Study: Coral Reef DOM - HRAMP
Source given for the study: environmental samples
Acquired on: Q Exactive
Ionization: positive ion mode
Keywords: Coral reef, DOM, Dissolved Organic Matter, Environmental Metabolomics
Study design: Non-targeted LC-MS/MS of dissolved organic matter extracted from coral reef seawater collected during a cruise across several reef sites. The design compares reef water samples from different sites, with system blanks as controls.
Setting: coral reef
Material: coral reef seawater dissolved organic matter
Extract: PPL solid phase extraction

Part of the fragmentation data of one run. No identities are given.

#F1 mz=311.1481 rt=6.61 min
**main peaks [over 10%]** 83.049 97.065 173.096 187.112 191.107 205.123 215.107 233.117 247.133 251.127 261.112 265.143 279.121 293.138 311.147
**other peaks [up to 10%]** 93.070 95.086 107.085 109.065 109.101 119.086 121.065 121.101 125.060 133.101 137.060 145.101 147.117 159.117 161.096 169.101 177.092 177.128 201.128 219.138 229.122

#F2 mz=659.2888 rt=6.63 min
**main peaks [over 10%]** 85.065 439.283 457.294 499.304 517.313 659.284
**other peaks [up to 10%]** 91.054 93.070 95.085 105.070 111.080 119.085 121.101 131.086 133.101 145.101 159.117 163.111 177.092 185.132 193.084 223.170 503.682 517.238

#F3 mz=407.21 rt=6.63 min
**main peaks [over 10%]** 95.049 105.070 107.086 109.065 119.086 121.065 133.101 145.101 157.101 159.117 171.117 183.116 197.132 255.138 269.152 283.169 297.147 311.163 315.159 325.179 343.153 343.191 361.163 371.147 371.185 375.142 389.153 389.201 407.206
**other peaks [up to 10%]** 95.086 173.097 173.133 211.111 297.184 325.142 353.175

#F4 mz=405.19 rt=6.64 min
**main peaks [over 10%]** 341.175 387.180 405.189
**other peaks [up to 10%]** 81.070 95.085 107.085 109.065 121.101 135.080 143.085 145.101 157.101 159.117 161.096 171.117 173.096 191.106 197.132 239.143 253.122 267.138 281.152 295.132 295.168 313.179 323.163 327.158 343.187 345.170 351.159 359.186 361.162 361.201 369.168 387.141 387.220

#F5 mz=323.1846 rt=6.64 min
**main peaks [over 10%]** 109.065 133.101 145.101 157.101 159.117 161.096 171.117 173.132 185.133 203.106 217.123 231.138 245.117 259.133 259.168 277.143 287.127 287.163 305.138 305.174 323.183
**other peaks [up to 10%]** 95.086 105.070 107.085 119.085 121.101 131.086 135.080 143.085 149.096 175.112 199.112 201.127 227.108 245.154 291.120

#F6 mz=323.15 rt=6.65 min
**main peaks [over 10%]** 81.070 93.070 95.086 105.070 107.086 119.085 133.101 135.080 145.101 147.117 149.096 157.101 159.117 161.096 171.117 173.133 175.112 185.097 199.112 201.128 203.107 203.144 213.128 217.123 231.138 245.117 245.154 259.132 259.169 277.143 287.127 287.164 291.121 305.137 305.174 323.146

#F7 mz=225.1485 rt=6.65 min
**main peaks [over 10%]** 121.101 161.133 207.138 225.148
**other peaks [up to 10%]** 81.070 93.070 95.086 105.070 107.086 109.065 109.101 119.086 123.080 123.117 133.101 147.080 147.117 149.096 151.075 165.091 179.143 189.127

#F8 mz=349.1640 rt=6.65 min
**main peaks [over 10%]** 81.070 119.086 157.101 159.117 171.117 225.128 229.122 243.138 257.153 285.148 285.184 303.158 313.143 313.180 331.154 331.191 349.163
**other peaks [up to 10%]** 93.070 105.070 107.086 109.065 121.101 133.101 145.101 161.096 169.101 183.116 187.111 197.133 199.112 201.127 211.113 239.143 267.138 271.133 289.143

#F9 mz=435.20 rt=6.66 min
**main peaks [over 10%]** 81.070 85.065 93.070 95.086 107.085 109.065 109.101 119.086 121.101 125.060 131.086 133.101 135.080 145.101 157.102 161.096 173.096 177.090 183.117 187.112 203.106 225.127 297.148 311.162 325.141 325.180 339.160 353.175 371.147 371.186 373.200 385.166 399.179 399.219 417.190 435.202

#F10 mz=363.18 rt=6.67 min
**main peaks [over 10%]** 81.070 93.070 145.101 157.101 173.096 197.132 243.138 257.153 267.137 271.132 281.154 285.148 299.164 303.158 317.174 327.159 345.132 345.170 363.179
**other peaks [up to 10%]** 95.049 95.086 107.086 121.101 131.085 143.086 159.117 171.117 183.117 187.111 199.112 213.128 215.107 225.128 229.122 253.159 271.168

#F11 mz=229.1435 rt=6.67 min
**main peaks [over 10%]** 109.101 155.107 173.117 229.143
**other peaks [up to 10%]** 81.070 83.086 85.065 91.054 93.070 95.086 103.039 111.080 119.086 137.096

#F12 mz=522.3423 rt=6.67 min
**main peaks [over 10%]** 110.097 486.322 504.332 522.343
**other peaks [up to 10%]** 81.070 82.065 93.070 95.086 109.065 430.329 448.343

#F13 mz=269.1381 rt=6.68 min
**main peaks [over 10%]** 81.070 93.070 95.049 95.086 105.070 107.085 109.065 109.102 111.044 119.086 121.065 121.101 123.081 131.086 133.101 135.080 135.117 145.101 149.096 159.117 163.075 163.112 167.070 173.096 177.091 191.107 195.101 205.122 209.117 219.102 223.132 233.118 233.154 237.112 251.128 269.137

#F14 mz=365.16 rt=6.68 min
**main peaks [over 10%]** 95.049 105.070 107.086 109.065 119.086 121.101 133.101 135.080 145.101 157.102 159.117 171.117 175.112 183.116 185.132 213.128 217.122 227.143 241.123 245.117 255.138 259.132 269.153 273.148 283.133 283.169 287.127 287.163 301.143 301.179 319.153 329.137 329.174 347.148 347.185 365.156

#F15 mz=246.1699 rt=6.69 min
**main peaks [over 10%]** 109.101 154.123 228.160 229.144 246.170
**other peaks [up to 10%]** 91.054 93.070 95.086 111.080 111.117 119.086 136.112 137.096 172.133 173.117

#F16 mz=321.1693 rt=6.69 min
**main peaks [over 10%]** 93.070 105.070 107.086 119.086 121.101 133.101 135.081 143.086 145.102 147.117 157.101 159.081 159.117 161.096 171.117 173.096 173.132 187.112 187.148 189.128 201.128 215.143 229.123 229.158 233.118 243.138 257.153 261.147 275.164 285.148 303.121 303.158 321.168
**other peaks [up to 10%]** 81.070 131.085 175.112

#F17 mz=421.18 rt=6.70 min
**main peaks [over 10%]** 105.070 119.085 339.159 343.154 357.170 375.181 385.160 403.172 421.183
**other peaks [up to 10%]** 81.070 93.070 95.049 95.085 107.086 109.065 121.101 123.080 133.101 145.101 149.096 157.101 159.081 177.091 209.133 213.127 269.154 283.169 297.147 311.163 315.158 325.143 329.173 339.196 359.185 385.203 403.213

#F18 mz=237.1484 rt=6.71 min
**main peaks [over 10%]** 159.117 181.086 237.149
**other peaks [up to 10%]** 81.070 83.049 91.054 93.070 95.049 99.044 107.086 109.065 117.070 119.085 121.065 121.101 131.086 133.101 135.081 135.117 137.060 139.075 145.101 149.096 149.132 151.076 153.091 161.097 163.076 163.112 173.133 177.091 177.127 191.108 191.143 201.127 219.138

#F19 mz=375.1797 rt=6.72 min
**main peaks [over 10%]** 311.164 357.170 375.179
**other peaks [up to 10%]** 93.070 95.049 95.086 107.085 109.065 111.044 119.086 121.101 133.101 147.117 149.096 157.101 161.096 171.117 173.097 173.133 183.117 185.133 189.127 197.096 209.132 241.122 255.138 269.153 283.168 297.148 311.200 313.177 329.137 329.175 339.158 357.131 357.207

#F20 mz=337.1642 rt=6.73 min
**main peaks [over 10%]** 107.086 109.101 119.085 121.101 123.081 131.086 133.101 145.101 147.117 159.117 161.096 171.117 173.097 175.112 185.133 187.112 189.128 191.107 213.128 227.143 231.139 245.154 259.133 273.148 291.158 301.142 301.178 305.137 319.154 319.190 337.162
**other peaks [up to 10%]** 81.070 157.101 173.132 217.123 255.137

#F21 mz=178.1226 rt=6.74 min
**main peaks [over 10%]** 105.034 119.049 178.123
**other peaks [up to 10%]** 91.054 100.076

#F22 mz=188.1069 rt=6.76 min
**main peaks [over 10%]** 145.089 173.084 188.107

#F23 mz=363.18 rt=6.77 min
**main peaks [over 10%]** 171.117 243.138 257.154 271.169 281.154 285.148 299.164 303.159 317.175 327.159 345.170 363.179
**other peaks [up to 10%]** 93.070 95.086 107.086 109.065 119.086 133.101 145.102 147.080 157.101 159.117 161.097 173.132 175.112 183.117 197.133 199.111 211.148 213.127 215.107 229.123 239.143 267.138 271.134 345.132

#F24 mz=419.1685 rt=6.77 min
**main peaks [over 10%]** 383.184 401.150 401.200 419.166
**other peaks [up to 10%]** 81.070 93.070 95.049 95.085 105.070 107.086 109.065 119.085 121.065 121.101 123.080 133.101 135.081 157.102 159.081 161.096 171.117 173.096 187.112 209.133 213.127 225.128 281.117 309.183 323.164 327.159 337.180 341.175 355.153 355.192 375.178 387.180

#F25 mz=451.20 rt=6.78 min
**main peaks [over 10%]** 83.049 93.070 95.086 105.070 107.085 109.065 119.086 121.065 121.101 123.081 133.102 135.080 145.101 147.080 149.096 157.101 159.117 161.096 173.096 187.112 203.106 213.128 299.162 309.149 323.183 341.174 345.170 355.152 369.169 373.164 387.179 415.172 415.214 419.167 433.180 447.348

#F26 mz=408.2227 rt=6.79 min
**main peaks [over 10%]** 101.060 111.044 129.055 187.097 245.138 373.186
**other peaks [up to 10%]** 83.049 147.066 169.086 227.127

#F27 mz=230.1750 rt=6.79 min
**main peaks [over 10%]** 114.091 146.118 195.138
**other peaks [up to 10%]** 85.065 121.101 129.091 137.096 149.133 177.128 213.150

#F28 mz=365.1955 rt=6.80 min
**main peaks [over 10%]** 107.085 119.085 121.101 131.107 143.085 145.101 157.101 159.117 171.117 173.097 185.097 185.132 199.112 213.128 217.122 227.107 227.142 241.123 255.138 259.132 269.117 269.153 273.149 283.169 287.127 287.163 301.142 301.179 319.154 319.190 329.137 329.175 333.132 347.148 347.186 365.195

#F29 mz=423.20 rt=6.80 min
**main peaks [over 10%]** 81.070 93.070 95.085 105.070 107.086 109.065 109.101 119.086 133.101 135.080 145.101 157.102 159.117 161.096 171.117 173.096 177.091 183.117 185.132 215.107 217.123 225.127 229.122 267.137 299.162 313.142 313.179 327.159 341.175 345.168 359.185 369.170 387.180 391.174 405.191 423.198

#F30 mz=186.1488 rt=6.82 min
**main peaks [over 10%]** 81.070 85.065 91.054 109.101 123.117 133.101 151.112 169.122 171.104
**other peaks [up to 10%]** 79.054 83.086 84.960 93.070 95.086 97.101 105.070 107.086 163.115 186.149

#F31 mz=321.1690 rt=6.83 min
**main peaks [over 10%]** 107.085 109.065 119.086 133.101 145.101 157.101 159.117 171.116 173.096 173.133 183.117 197.133 201.128 215.108 215.144 229.122 243.138 257.154 261.148 275.128 275.164 285.148 303.158 303.194 321.168
**other peaks [up to 10%]** 81.070 93.070 105.070 123.080 147.080 161.096 187.111 187.148 233.153 285.184 303.121

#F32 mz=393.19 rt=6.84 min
**main peaks [over 10%]** 79.054 81.070 83.049 91.054 93.070 95.049 95.086 105.070 107.086 109.065 117.070 119.086 121.065 121.101 131.086 133.101 135.081 143.085 145.101 157.101 159.117 161.096 171.116 173.133 187.112 227.108 269.153 287.164 297.148 311.163 315.158 329.137 329.174 347.186 357.169 375.180

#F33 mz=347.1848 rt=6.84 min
**main peaks [over 10%]** 107.086 119.086 133.101 157.101 159.117 161.096 171.117 173.133 183.117 185.133 199.111 201.127 213.128 227.107 229.122 241.158 269.153 283.169 287.163 301.179 311.163 329.137 329.174 347.184
**other peaks [up to 10%]** 81.070 105.070 109.065 121.101 145.101 149.096 173.096 187.112 227.143 255.174 283.133 301.143

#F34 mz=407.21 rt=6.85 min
**main peaks [over 10%]** 95.086 105.070 107.085 109.065 119.086 131.086 133.101 145.101 157.101 159.117 171.117 175.112 197.132 227.107 229.122 241.123 255.138 283.132 297.148 297.184 301.143 311.164 315.159 325.180 329.137 329.175 343.153 343.191 361.199 371.187 375.140 389.150 389.201 407.205
**other peaks [up to 10%]** 163.075 269.154

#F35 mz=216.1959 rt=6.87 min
**main peaks [over 10%]** 81.070 83.086 93.070 95.086 97.065 97.101 107.086 111.081 121.101 125.096 135.117 163.148 181.159 198.185 216.196
**other peaks [up to 10%]** 79.054 85.065 85.101 86.060 100.076 100.112 101.060 109.101 111.117 114.091 123.117 129.091 139.112 139.148 142.123 146.118 184.133 199.171 199.188

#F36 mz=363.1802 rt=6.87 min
**main peaks [over 10%]** 93.070 105.070 119.086 145.101 157.101 171.117 239.143 271.168 281.154 285.148 299.164 303.158 317.175 327.159 345.169 363.178
**other peaks [up to 10%]** 81.070 95.049 95.086 107.085 109.065 121.101 133.101 159.117 173.132 183.117 197.132 211.149 225.127 229.122 243.138 257.154 267.138 277.115 345.132 345.206

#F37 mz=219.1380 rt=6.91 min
**main peaks [over 10%]** 163.075 164.083 177.091 219.138
**other peaks [up to 10%]** 121.065 131.086 135.044 135.080 145.101 149.059 149.096 159.081 159.117 173.133 191.107

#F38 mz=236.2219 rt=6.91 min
**main peaks [over 10%]** 88.022 162.091 163.076 177.054 178.099 180.074 194.118
**other peaks [up to 10%]** 81.070 105.070 107.086 115.112 117.055 119.946 133.101 135.080 149.061 152.079 175.036 176.106 179.071 184.075 190.130 191.164 204.073 218.125

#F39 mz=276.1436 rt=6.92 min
**main peaks [over 10%]** 87.044 155.070 173.081 259.117
**other peaks [up to 10%]** 83.049 168.991 241.107 276.142

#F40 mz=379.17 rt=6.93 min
**main peaks [over 10%]** 93.070 95.086 99.044 105.070 107.086 119.086 121.101 123.080 133.101 135.080 145.086 145.101 157.101 161.096 173.097 173.132 175.112 199.111 241.122 255.138 269.153 273.149 283.132 287.164 297.148 297.184 301.143 315.158 317.173 319.154 333.169 343.154 343.190 361.163 361.201 379.173
